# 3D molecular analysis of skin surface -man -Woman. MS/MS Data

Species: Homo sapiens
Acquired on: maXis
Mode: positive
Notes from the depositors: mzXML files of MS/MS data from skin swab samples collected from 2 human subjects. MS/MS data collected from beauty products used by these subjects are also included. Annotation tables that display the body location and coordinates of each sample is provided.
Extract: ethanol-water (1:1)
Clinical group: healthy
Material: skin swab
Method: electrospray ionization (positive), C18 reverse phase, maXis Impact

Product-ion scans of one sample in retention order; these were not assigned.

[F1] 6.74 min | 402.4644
```text
[163.817,0.86];
[249.127,0.68];
[254.152,0.81];
[295.090,0.97];
[296.929,0.73];
[342.884,0.69];
[359.714,0.71];
[381.239,0.75];
[387.316,1.00];
[399.301,0.71]
```

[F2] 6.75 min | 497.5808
```text
[155.099,0.69];
[166.068,0.59];
[259.157,0.59];
[321.172,0.61];
[339.165,0.54];
[362.929,0.55];
[373.251,0.63];
[404.898,0.51];
[461.793,0.49];
[483.363,1.00]
```

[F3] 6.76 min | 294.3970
```text
[93.073,0.54];
[117.855,0.34];
[142.122,0.50];
[160.131,1.00];
[161.131,0.36];
[214.162,0.53];
[226.947,0.41];
[255.228,0.35];
[283.074,0.38];
[292.195,0.38]
```

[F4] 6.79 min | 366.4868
```text
[125.053,0.70];
[157.982,0.98];
[234.999,0.72];
[304.020,0.63];
[319.100,0.75];
[321.108,0.62];
[323.136,1.00];
[327.194,0.67];
[331.683,0.78];
[358.254,0.67]
```

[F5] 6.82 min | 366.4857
```text
[143.118,0.12];
[297.728,0.90];
[327.184,0.95];
[347.917,0.85];
[362.944,0.82];
[364.321,1.00]
```

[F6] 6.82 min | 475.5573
```text
[103.044,0.03];
[246.209,0.03];
[247.819,0.03];
[397.235,0.03];
[461.288,0.04];
[467.704,0.05];
[471.706,0.03];
[472.553,0.03];
[473.172,0.03];
[473.342,1.00]
```

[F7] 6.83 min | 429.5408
```text
[196.888,0.11];
[240.775,0.11];
[240.941,0.13];
[245.027,0.11];
[297.237,0.14];
[311.293,1.00];
[311.339,0.10];
[312.293,0.25];
[386.467,0.11];
[420.705,0.11]
```

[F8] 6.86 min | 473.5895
```text
[123.074,0.70];
[144.070,0.68];
[186.136,0.75];
[286.776,1.00];
[293.203,0.67];
[331.996,0.67];
[383.185,0.74];
[393.150,0.85];
[439.309,0.67];
[458.294,0.68]
```

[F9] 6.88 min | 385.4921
```text
[103.036,0.21];
[194.092,0.21];
[247.012,0.23];
[328.716,0.25];
[339.126,0.24];
[342.240,0.23];
[353.081,0.25];
[364.018,0.25];
[364.253,0.25];
[383.183,1.00]
```

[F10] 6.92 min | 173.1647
```text
[94.250,1.00];
[116.050,0.85];
[132.946,0.50]
```

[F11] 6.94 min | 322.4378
```text
[123.114,0.47];
[135.003,1.00];
[175.881,0.37];
[193.029,0.55];
[233.948,0.44];
[259.128,0.44];
[264.171,0.13];
[275.202,0.33];
[320.146,0.50]
```

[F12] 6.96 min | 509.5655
```text
[153.125,0.58];
[207.878,0.57];
[219.076,0.71];
[351.250,0.60];
[404.786,0.64];
[465.272,0.82];
[473.770,0.74];
[493.858,0.93];
[507.326,1.00];
[507.445,0.81]
```

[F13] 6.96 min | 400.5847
```text
[183.903,0.35];
[210.110,0.36];
[218.917,0.42];
[283.074,0.47];
[311.298,1.00];
[312.303,0.41];
[339.259,0.56];
[340.258,0.36];
[352.848,0.37];
[361.198,0.47]
```

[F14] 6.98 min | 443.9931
```text
[91.055,0.97];
[255.239,0.94];
[256.234,0.70];
[319.136,0.92];
[331.202,0.73];
[351.993,0.89];
[383.297,0.78];
[409.264,1.00];
[441.254,0.86];
[441.763,0.81]
```

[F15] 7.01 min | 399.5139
```text
[249.146,0.36];
[281.246,0.34];
[309.271,0.34];
[311.291,1.00];
[339.220,0.40];
[380.338,0.34];
[397.220,0.59];
[397.253,0.43];
[397.269,0.35];
[397.406,0.49]
```

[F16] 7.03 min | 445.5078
```text
[115.955,0.29];
[158.961,0.29];
[184.219,0.36];
[191.181,0.32];
[223.049,0.32];
[352.829,0.27];
[358.149,0.33];
[365.187,0.31];
[443.328,1.00];
[443.767,0.37]
```

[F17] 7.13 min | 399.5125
```text
[197.044,0.83];
[210.113,0.69];
[223.998,1.00];
[226.950,1.00];
[311.286,0.58];
[317.209,0.85];
[338.792,0.67];
[354.783,0.73];
[397.207,0.62];
[397.242,0.81]
```

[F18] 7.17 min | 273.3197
```text
[107.086,0.37];
[135.003,0.34];
[144.117,0.37];
[211.222,0.39];
[212.205,0.46];
[215.066,0.36];
[229.219,0.38];
[230.223,1.00];
[233.149,0.42];
[271.115,0.46]
```

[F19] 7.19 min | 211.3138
```text
[95.084,1.00];
[109.096,0.65];
[152.115,0.91];
[198.112,0.76]
```

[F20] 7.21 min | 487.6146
```text
[106.974,0.91];
[111.115,0.93];
[145.101,0.82];
[331.166,0.84];
[387.234,0.96];
[431.734,0.85];
[450.273,0.89];
[479.327,0.87];
[485.338,0.93];
[485.768,1.00]
```

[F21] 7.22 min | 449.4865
```text
[109.105,0.14];
[188.035,0.08];
[226.204,0.10];
[255.228,0.15];
[315.224,0.08];
[323.233,0.08];
[369.295,1.00];
[370.303,0.29];
[440.281,0.09];
[447.276,0.11]
```

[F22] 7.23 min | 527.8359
```text
[325.940,0.87];
[387.277,0.87];
[412.735,0.78];
[471.235,1.00];
[471.330,0.69];
[499.783,0.76];
[519.493,0.64];
[521.372,0.68];
[525.301,0.80];
[526.327,0.89]
```

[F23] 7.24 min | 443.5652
```text
[156.072,0.46];
[178.844,0.49];
[301.251,0.63];
[367.720,0.61];
[377.128,1.00];
[385.181,0.64];
[387.218,0.68];
[423.390,0.49];
[441.266,0.49];
[441.785,0.53]
```

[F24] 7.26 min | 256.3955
```text
[114.950,0.62];
[195.911,0.84];
[197.192,1.00];
[199.141,0.62];
[199.917,0.09];
[201.182,0.66];
[214.931,0.56];
[216.102,0.64];
[216.943,0.44]
```

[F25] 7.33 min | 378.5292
```text
[191.148,0.68];
[193.192,0.69];
[211.078,0.69];
[296.809,0.72];
[311.185,0.89];
[311.961,0.66];
[337.295,0.72];
[341.997,1.00];
[353.200,0.65];
[366.432,0.85]
```

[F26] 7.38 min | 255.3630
```text
[109.098,0.95];
[111.082,0.56];
[111.117,0.68];
[119.085,0.58];
[149.130,0.78];
[167.145,0.73];
[219.206,1.00];
[220.220,0.96];
[234.104,0.56];
[237.220,0.90]
```

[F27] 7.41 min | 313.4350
```text
[121.909,0.25];
[135.042,0.44];
[161.095,0.40];
[173.208,0.24];
[177.158,0.25];
[223.207,0.24];
[264.055,0.29];
[293.166,0.24];
[295.255,0.25];
[311.163,1.00]
```

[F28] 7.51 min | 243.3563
```text
[96.997,0.82];
[117.089,0.84];
[135.114,1.00];
[153.123,0.76];
[173.153,0.73];
[185.125,0.73];
[188.177,0.87];
[221.148,1.00];
[222.078,0.84];
[224.209,0.75]
```

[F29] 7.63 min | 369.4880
```text
[172.985,0.90];
[189.772,1.00];
[192.024,0.82];
[245.105,0.92];
[261.897,0.94];
[274.039,0.63];
[322.912,0.88];
[361.925,0.61];
[365.797,0.59];
[367.260,0.96]
```

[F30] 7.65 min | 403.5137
```text
[88.909,0.12];
[88.969,0.17];
[101.058,0.15];
[127.107,0.15];
[149.017,0.15];
[171.136,1.00];
[172.139,0.17];
[337.208,0.15];
[401.348,0.12];
[401.378,0.16]
```
